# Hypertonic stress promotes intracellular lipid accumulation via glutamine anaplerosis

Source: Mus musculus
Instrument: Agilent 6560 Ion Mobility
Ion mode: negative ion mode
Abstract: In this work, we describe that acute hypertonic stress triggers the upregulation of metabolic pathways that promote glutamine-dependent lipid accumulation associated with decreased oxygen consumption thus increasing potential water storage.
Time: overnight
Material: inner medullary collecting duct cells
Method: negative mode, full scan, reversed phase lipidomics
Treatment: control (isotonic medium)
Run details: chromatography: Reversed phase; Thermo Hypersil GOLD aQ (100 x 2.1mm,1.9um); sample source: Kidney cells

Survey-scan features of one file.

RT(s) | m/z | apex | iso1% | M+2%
1160 | 1181.0790 | 8.0e3 | - | -
1161 | 242.9905 | 1.6e4 | - | -
1161 | 254.9877 | 1.5e4 | - | -
1161 | 199.0000 | 9.3e3 | - | -
1161 | 127.0400 | 8.4e3 | - | -
1162 | 423.0106 | 2.1e4 | - | -
1162 | 409.0099 | 1.4e4 | - | -
1162 | 240.9904 | 9.5e3 | - | -
1163 | 255.0032 | 1.2e4 | - | -
1163 | 1163.0769 | 8.0e3 | - | -
1164 | 387.0145 | 1.7e4 | - | -
1165 | 693.0375 | 1.5e4 | - | -
1165 | 271.0172 | 8.9e3 | - | -
1166 | 259.0010 | 2.2e4 | - | -
1166 | 403.0119 | 1.6e4 | - | -
1166 | 541.0252 | 1.5e4 | - | -
1166 | 212.9993 | 9.9e3 | - | -
1167 | 383.0116 | 1.9e4 | - | -
1167 | 273.0139 | 1.4e4 | - | -
1168 | 218.9880 | 1.2e4 | - | -
1169 | 389.0097 | 1.6e4 | - | -
1169 | 304.9967 | 1.4e4 | - | -
1169 | 230.9962 | 1.2e4 | - | -
1169 | 214.9970 | 9.6e3 | - | -
1169 | 232.9850 | 9.4e3 | - | -
1169 | 299.1497 | 8.1e3 | - | -
1169 | 1197.0818 | 7.9e3 | - | -
1170 | 367.0089 | 1.6e4 | - | -
1170 | 207.0048 | 9.5e3 | - | -
1170 | 243.1233 | 7.8e3 | - | -
1171 | 250.9945 | 1.2e4 | - | -
1172 | 979.0624 | 1.1e4 | - | -
1173 | 285.0005 | 1.6e4 | - | -
1173 | 271.0062 | 1.2e4 | - | -
1173 | 971.0595 | 1.2e4 | - | -
1173 | 983.0625 | 1.1e4 | - | -
1174 | 241.0071 | 1.6e4 | - | -
1174 | 773.0444 | 1.4e4 | - | -
1174 | 571.0282 | 1.4e4 | - | -
1174 | 295.0012 | 1.3e4 | - | -
1174 | 228.9909 | 1.2e4 | - | -
1174 | 267.0057 | 1.1e4 | - | -
1174 | 1169.0793 | 8.5e3 | - | -
1174 | 1173.0799 | 7.9e3 | - | -
1175 | 301.0043 | 1.9e4 | - | -
1175 | 353.0080 | 1.6e4 | - | -
1175 | 266.9984 | 1.1e4 | - | -
1175 | 1123.0740 | 8.6e3 | - | -
1175 | 206.9882 | 8.1e3 | - | -
1176 | 1115.0731 | 9.5e3 | - | -
1177 | 1033.0643 | 1.1e4 | - | -
1177 | 666.5095 | 8.7e3 | - | -
1177 | 154.9928 | 8.0e3 | - | -
1179 | 429.0161 | 1.5e4 | - | -
1180 | 210.9999 | 1.1e4 | - | -
1180 | 166.9938 | 9.9e3 | - | -
1182 | 192.9908 | 1.7e4 | - | -
1182 | 254.9925 | 1.5e4 | - | -
1182 | 292.9983 | 1.3e4 | - | -
1182 | 271.0019 | 1.1e4 | - | -
1182 | 205.0064 | 8.5e3 | - | -
1183 | 273.0089 | 1.5e4 | - | -
1184 | 1081.0700 | 1.0e4 | - | -
1185 | 503.0200 | 1.5e4 | - | -
1185 | 231.0035 | 1.3e4 | - | -
1185 | 260.9960 | 1.0e4 | - | -
1185 | 1177.0770 | 8.3e3 | - | -
1186 | 162.9826 | 1.3e4 | - | -
1187 | 509.0226 | 1.5e4 | - | -
1187 | 994.9367 | 1.5e4 | - | -
1187 | 304.9977 | 1.4e4 | - | -
1187 | 327.0024 | 1.4e4 | - | -
1189 | 437.0178 | 1.9e4 | - | -
1190 | 377.0094 | 1.5e4 | - | -
1190 | 266.9880 | 1.3e4 | - | -
1190 | 190.9934 | 8.7e3 | - | -
1192 | 445.0155 | 1.8e4 | - | -
1192 | 242.9900 | 1.7e4 | - | -
1193 | 230.9875 | 1.4e4 | - | -
1193 | 264.9910 | 1.3e4 | - | -
1193 | 250.9942 | 1.2e4 | - | -
1194 | 303.0038 | 1.4e4 | - | -
1194 | 267.0045 | 1.2e4 | - | -
1194 | 265.0086 | 1.1e4 | - | -
1194 | 202.9948 | 8.1e3 | - | -
1195 | 1181.0793 | 7.9e3 | - | -
1196 | 431.2280 | 7.8e3 | - | -
1197 | 199.0003 | 8.9e3 | - | -
1197 | 299.1495 | 7.9e3 | - | -
1198 | 212.9977 | 1.1e4 | - | -
1199 | 373.0100 | 2.4e4 | - | -
1199 | 669.0358 | 1.4e4 | - | -
1199 | 176.9981 | 1.2e4 | - | -
1199 | 162.9976 | 7.8e3 | - | -
1201 | 305.0047 | 1.3e4 | - | -
1203 | 266.9980 | 1.1e4 | - | -
1206 | 311.0031 | 1.2e4 | - | -
1206 | 260.9991 | 1.0e4 | - | -
1207 | 264.9961 | 1.5e4 | - | -
1207 | 207.0046 | 8.4e3 | - | -
1208 | 1012.0592 | 8.3e3 | - | -
1209 | 254.9878 | 1.6e4 | - | -
1209 | 219.0035 | 1.1e4 | - | -
1209 | 1191.0787 | 7.8e3 | - | -
1210 | 469.0203 | 1.8e4 | - | -
1210 | 369.0031 | 1.8e4 | - | -
1210 | 251.0021 | 1.3e4 | - | -
1210 | 369.0339 | 1.1e4 | - | -
1211 | 273.0093 | 1.4e4 | - | -
1211 | 431.2283 | 8.2e3 | - | -
1211 | 257.1751 | 7.9e3 | - | -
1212 | 254.9931 | 1.6e4 | - | -
1212 | 545.0236 | 1.6e4 | - | -
1212 | 265.0088 | 1.1e4 | - | -
1212 | 271.0067 | 1.0e4 | - | -
1213 | 419.0140 | 1.7e4 | - | -
1213 | 345.0075 | 1.6e4 | - | -
1213 | 457.0163 | 1.4e4 | - | -
1213 | 557.0273 | 1.4e4 | - | -
1214 | 401.0093 | 2.0e4 | - | -
1214 | 325.0016 | 1.6e4 | - | -
1214 | 511.0233 | 1.6e4 | - | -
1214 | 218.9881 | 1.1e4 | - | -
1215 | 501.0219 | 1.6e4 | - | -
1215 | 230.9872 | 1.4e4 | - | -
1215 | 929.0579 | 1.2e4 | - | -
1215 | 1175.0776 | 7.7e3 | - | -
1216 | 349.0059 | 1.6e4 | - | -
1216 | 461.0187 | 1.4e4 | - | -
1216 | 266.9982 | 1.2e4 | - | -
1217 | 264.9911 | 1.4e4 | - | -
1217 | 393.0098 | 1.3e4 | - | -
1217 | 823.0484 | 1.3e4 | - | -
1217 | 1043.0655 | 1.0e4 | - | -
1218 | 303.0053 | 1.5e4 | - | -
1219 | 236.9970 | 1.8e4 | - | -
1219 | 232.9989 | 1.0e4 | - | -
1219 | 251.0101 | 1.0e4 | - | -
1219 | 373.1861 | 8.4e3 | - | -
1220 | 244.9856 | 1.3e4 | - | -
1220 | 231.0032 | 1.2e4 | - | -
1221 | 319.0025 | 2.1e4 | - | -
1221 | 271.0030 | 1.2e4 | - | -
1221 | 1013.0643 | 1.1e4 | - | -
1221 | 218.9878 | 1.1e4 | - | -
1222 | 245.0020 | 1.4e4 | - | -
1222 | 263.0097 | 1.2e4 | - | -
1222 | 317.1599 | 9.4e3 | - | -
1223 | 451.0163 | 1.8e4 | - | -
1223 | 305.0207 | 1.3e4 | - | -
1223 | 1069.0703 | 9.8e3 | - | -
1224 | 201.1129 | 1.1e4 | - | -
1224 | 243.0039 | 1.0e4 | - | -
1224 | 357.1900 | 8.3e3 | - | -
1225 | 226.9967 | 2.0e4 | - | -
1225 | 381.0074 | 1.6e4 | - | -
1225 | 947.0592 | 1.1e4 | - | -
1225 | 233.0042 | 8.9e3 | - | -
1226 | 1015.0629 | 1.1e4 | - | -
1226 | 178.9945 | 8.5e3 | - | -
1227 | 433.0140 | 2.0e4 | - | -
1227 | 336.9995 | 1.6e4 | - | -
1228 | 553.0251 | 1.4e4 | - | -
1228 | 337.0277 | 1.3e4 | - | -
1228 | 111.0450 | 9.8e3 | - | -
1228 | 221.0025 | 8.6e3 | - | -
1229 | 273.0150 | 1.5e4 | - | -
1229 | 262.9936 | 1.5e4 | - | -
1229 | 347.0073 | 1.3e4 | - | -
1229 | 145.0504 | 8.2e3 | - | -
1230 | 357.0043 | 2.0e4 | - | -
1230 | 431.0131 | 1.7e4 | - | -
1230 | 254.9939 | 1.5e4 | - | -
1231 | 625.0325 | 1.4e4 | - | -
1231 | 777.0448 | 1.3e4 | - | -
1232 | 267.0057 | 1.3e4 | - | -
1232 | 266.9880 | 1.3e4 | - | -
1232 | 260.9996 | 1.2e4 | - | -
1232 | 251.0013 | 1.2e4 | - | -
1232 | 206.9998 | 9.4e3 | - | -
1233 | 369.0032 | 1.8e4 | - | -
1233 | 441.0115 | 1.5e4 | - | -
1233 | 683.0370 | 1.5e4 | - | -
1233 | 637.0331 | 1.5e4 | - | -
1233 | 555.0242 | 1.4e4 | - | -
1233 | 1127.0756 | 9.6e3 | - | -
1234 | 621.0333 | 1.4e4 | - | -
1234 | 1187.0805 | 7.8e3 | - | -
1235 | 305.0061 | 1.4e4 | - | -
1235 | 222.9988 | 1.1e4 | - | -
1236 | 447.0182 | 1.7e4 | - | -
1236 | 377.0086 | 1.4e4 | - | -
1236 | 244.9963 | 1.4e4 | - | -
1237 | 276.9961 | 1.9e4 | - | -
1237 | 303.0038 | 1.4e4 | - | -
1239 | 326.9997 | 1.3e4 | - | -
1239 | 232.9956 | 8.9e3 | - | -
1239 | 1193.0794 | 7.8e3 | - | -
1245 | 369.0071 | 1.5e4 | - | -
1247 | 219.0034 | 1.0e4 | - | -
1248 | 1165.0764 | 7.9e3 | - | -
1249 | 375.0054 | 1.5e4 | - | -
1249 | 311.0046 | 1.2e4 | - | -
1249 | 238.9948 | 8.7e3 | - | -
1250 | 369.0345 | 1.2e4 | - | -
1250 | 251.0032 | 1.0e4 | - | -
1251 | 304.9968 | 1.4e4 | - | -
1252 | 336.9991 | 1.4e4 | - | -
1253 | 355.0132 | 2.1e4 | - | -
1253 | 325.1849 | 1.7e4 | - | -
1254 | 264.9910 | 1.3e4 | - | -
1254 | 266.9982 | 1.3e4 | - | -
1254 | 270.9972 | 1.0e4 | - | -
1254 | 271.0175 | 8.5e3 | - | -
1256 | 321.0078 | 1.7e4 | - | -
1256 | 295.0018 | 1.4e4 | - | -
1256 | 243.0048 | 1.0e4 | - | -
1256 | 243.1233 | 7.9e3 | - | -
1257 | 299.0003 | 1.6e4 | - | -
1257 | 242.9877 | 1.5e4 | - | -
1257 | 261.0025 | 1.1e4 | - | -
1258 | 185.0276 | 1.1e4 | - | -
1259 | 305.0205 | 1.2e4 | - | -
1259 | 214.9956 | 1.1e4 | - | -
1259 | 489.2711 | 7.9e3 | - | -
1260 | 421.1878 | 1.9e4 | - | -
1260 | 427.0147 | 1.5e4 | - | -
1263 | 170.9876 | 8.9e3 | - | -
1263 | 162.9976 | 8.1e3 | - | -
1264 | 260.9956 | 9.8e3 | - | -
1264 | 215.1283 | 9.3e3 | - | -
1264 | 1173.0793 | 8.0e3 | - | -
1265 | 242.9910 | 1.6e4 | - | -
1265 | 264.9952 | 1.4e4 | - | -
1265 | 1125.0747 | 8.8e3 | - | -
1266 | 162.9826 | 1.4e4 | - | -
1266 | 219.0035 | 1.1e4 | - | -
1267 | 339.0069 | 2.1e4 | - | -
1267 | 407.0104 | 1.5e4 | - | -
1267 | 244.9853 | 1.5e4 | - | -
1267 | 222.9990 | 1.1e4 | - | -
1268 | 260.9974 | 1.0e4 | - | -
1268 | 313.2377 | 8.0e3 | - | -
1269 | 233.0034 | 1.1e4 | - | -
1269 | 387.2018 | 8.2e3 | - | -
1270 | 901.0553 | 1.2e4 | - | -
1270 | 266.9881 | 1.2e4 | - | -
1270 | 251.0023 | 1.2e4 | - | -
1270 | 1179.0776 | 7.8e3 | - | -
1271 | 381.0083 | 1.6e4 | - | -
1271 | 369.0334 | 1.2e4 | - | -
1271 | 474.2849 | 8.7e3 | - | -
1272 | 257.0028 | 1.5e4 | - | -
1273 | 297.0018 | 1.3e4 | - | -
1273 | 238.9950 | 8.2e3 | - | -
1274 | 218.9880 | 1.2e4 | - | -
1275 | 769.0451 | 1.4e4 | - | -
1275 | 292.9982 | 1.2e4 | - | -
1276 | 619.0307 | 1.5e4 | - | -
1277 | 337.0095 | 1.4e4 | - | -
1277 | 178.9940 | 8.9e3 | - | -
1277 | 154.9928 | 8.0e3 | - | -
1278 | 359.0024 | 2.0e4 | - | -
1278 | 311.1689 | 1.5e4 | - | -
1278 | 221.0029 | 8.3e3 | - | -
1279 | 264.9912 | 1.4e4 | - | -
1279 | 271.0038 | 1.2e4 | - | -
1279 | 207.0015 | 8.8e3 | - | -
1281 | 155.0712 | 1.1e4 | - | -
1281 | 261.0006 | 1.1e4 | - | -
1282 | 297.0018 | 1.2e4 | - | -
1282 | 220.9849 | 1.1e4 | - | -
1282 | 252.9906 | 1.1e4 | - | -
1282 | 1194.9227 | 9.1e3 | - | -
1283 | 336.9989 | 1.7e4 | - | -
1284 | 263.0020 | 1.4e4 | - | -
1285 | 242.9877 | 1.5e4 | - | -
1285 | 1027.0657 | 1.0e4 | - | -
1285 | 373.1860 | 8.5e3 | - | -
1285 | 178.9944 | 8.3e3 | - | -
1286 | 695.0355 | 1.4e4 | - | -
1286 | 232.9850 | 9.5e3 | - | -
1287 | 295.0016 | 1.4e4 | - | -
1287 | 228.9910 | 1.3e4 | - | -
1287 | 1054.0801 | 7.8e3 | - | -
1288 | 473.0147 | 1.7e4 | - | -
1288 | 219.0033 | 1.2e4 | - | -
1288 | 202.9944 | 7.9e3 | - | -
1289 | 205.0060 | 7.7e3 | - | -
1291 | 206.9885 | 8.3e3 | - | -
1292 | 224.9983 | 1.4e4 | - | -
1292 | 185.0816 | 1.1e4 | - | -
1292 | 1175.0773 | 7.9e3 | - | -
1293 | 266.9978 | 1.2e4 | - | -
1294 | 409.0091 | 1.4e4 | - | -
1294 | 296.9972 | 1.4e4 | - | -
1294 | 337.0084 | 1.4e4 | - | -
1294 | 271.0178 | 7.8e3 | - | -
1295 | 523.0213 | 1.3e4 | - | -
1295 | 251.0030 | 1.1e4 | - | -
1295 | 299.1495 | 8.5e3 | - | -
1296 | 292.9979 | 1.1e4 | - | -
1296 | 190.9938 | 7.9e3 | - | -
1297 | 255.0041 | 1.2e4 | - | -
1298 | 242.9915 | 1.4e4 | - | -
1298 | 260.9979 | 1.1e4 | - | -
1299 | 323.0098 | 2.3e4 | - | -
1299 | 345.0104 | 1.4e4 | - | -
1299 | 1055.0699 | 9.6e3 | - | -
1300 | 242.9881 | 1.5e4 | - | -
1300 | 303.0063 | 1.3e4 | - | -
1302 | 327.0017 | 1.3e4 | - | -
1302 | 218.9880 | 1.2e4 | - | -
1302 | 271.0043 | 1.1e4 | - | -
1302 | 255.0238 | 7.9e3 | - | -
1303 | 230.9875 | 1.3e4 | - | -
1304 | 271.0171 | 8.9e3 | - | -
1305 | 251.0027 | 9.4e3 | - | -
1305 | 489.2713 | 7.9e3 | - | -
1306 | 270.9984 | 1.2e4 | - | -
1306 | 238.9948 | 9.1e3 | - | -
1306 | 154.9928 | 7.9e3 | - | -
1307 | 212.9952 | 8.2e3 | - | -
1308 | 369.0073 | 1.6e4 | - | -
1309 | 229.0074 | 9.0e3 | - | -
1310 | 549.0231 | 1.5e4 | - | -
1310 | 266.9879 | 1.2e4 | - | -
1310 | 267.0054 | 1.2e4 | - | -
1310 | 231.0036 | 1.2e4 | - | -
1310 | 305.0202 | 1.3e4 | - | -
1313 | 304.9973 | 1.6e4 | - | -
1313 | 559.0264 | 1.5e4 | - | -
1313 | 244.9961 | 1.4e4 | - | -
1314 | 254.9878 | 1.5e4 | - | -
1315 | 265.0088 | 9.9e3 | - | -
1316 | 255.0046 | 1.1e4 | - | -
1317 | 207.0048 | 9.4e3 | - | -
1318 | 391.0060 | 2.0e4 | - | -
1318 | 276.9956 | 1.8e4 | - | -
1318 | 273.0152 | 1.3e4 | - | -
1318 | 403.1965 | 7.7e3 | - | -
1319 | 291.0062 | 2.4e4 | - | -
1321 | 272.9968 | 1.3e4 | - | -
1321 | 1189.0796 | 8.4e3 | - | -
1322 | 244.9949 | 1.3e4 | - | -
1323 | 299.1850 | 8.0e3 | - | -
1327 | 267.0052 | 1.2e4 | - | -
1327 | 270.9990 | 1.1e4 | - | -
1327 | 311.0031 | 1.0e4 | - | -
1328 | 209.0032 | 1.2e4 | - | -
1329 | 283.0019 | 1.4e4 | - | -
1329 | 373.1859 | 8.6e3 | - | -
1330 | 266.9880 | 1.3e4 | - | -
1331 | 273.0093 | 1.4e4 | - | -
1331 | 250.9942 | 1.0e4 | - | -
1331 | 234.9998 | 9.8e3 | - | -
1332 | 299.0001 | 1.6e4 | - | -
1332 | 337.0271 | 1.2e4 | - | -
1333 | 509.0220 | 1.4e4 | - | -
1333 | 357.1900 | 9.0e3 | - | -
1333 | 238.9948 | 7.7e3 | - | -
1335 | 431.2278 | 8.7e3 | - | -
1335 | 489.2708 | 8.1e3 | - | -
1336 | 242.9903 | 1.7e4 | - | -
1336 | 463.0169 | 1.6e4 | - | -
1337 | 222.9989 | 9.5e3 | - | -
1339 | 337.0074 | 1.5e4 | - | -
1339 | 295.0010 | 1.3e4 | - | -
1339 | 313.2376 | 9.1e3 | - | -
1340 | 297.0014 | 1.5e4 | - | -
1340 | 336.9985 | 1.4e4 | - | -
1340 | 393.0103 | 1.3e4 | - | -
1340 | 273.0154 | 1.3e4 | - | -
1340 | 255.0040 | 1.1e4 | - | -
1340 | 272.9964 | 1.1e4 | - | -
1340 | 270.9975 | 1.1e4 | - | -
1341 | 260.9961 | 9.7e3 | - | -
1342 | 244.9960 | 1.2e4 | - | -
1342 | 267.0054 | 1.2e4 | - | -
1343 | 369.0024 | 1.8e4 | - | -
1343 | 385.0109 | 1.6e4 | - | -
1343 | 170.9876 | 8.8e3 | - | -
1344 | 304.9964 | 1.4e4 | - | -
1344 | 254.9917 | 1.3e4 | - | -
1344 | 250.9944 | 1.1e4 | - | -
1345 | 567.0237 | 1.3e4 | - | -
1345 | 207.0050 | 8.5e3 | - | -
1346 | 266.9879 | 1.2e4 | - | -
1347 | 127.0398 | 8.5e3 | - | -
1347 | 1203.0805 | 7.7e3 | - | -
1348 | 337.0272 | 1.1e4 | - | -
1349 | 238.9949 | 8.2e3 | - | -
1350 | 255.0056 | 1.1e4 | - | -
1350 | 265.0089 | 9.4e3 | - | -
1351 | 489.2707 | 8.6e3 | - | -
1352 | 425.0117 | 1.2e4 | - | -
1352 | 401.0383 | 1.0e4 | - | -
1352 | 207.0008 | 8.8e3 | - | -
1353 | 204.9910 | 1.9e4 | - | -
1353 | 337.0094 | 1.4e4 | - | -
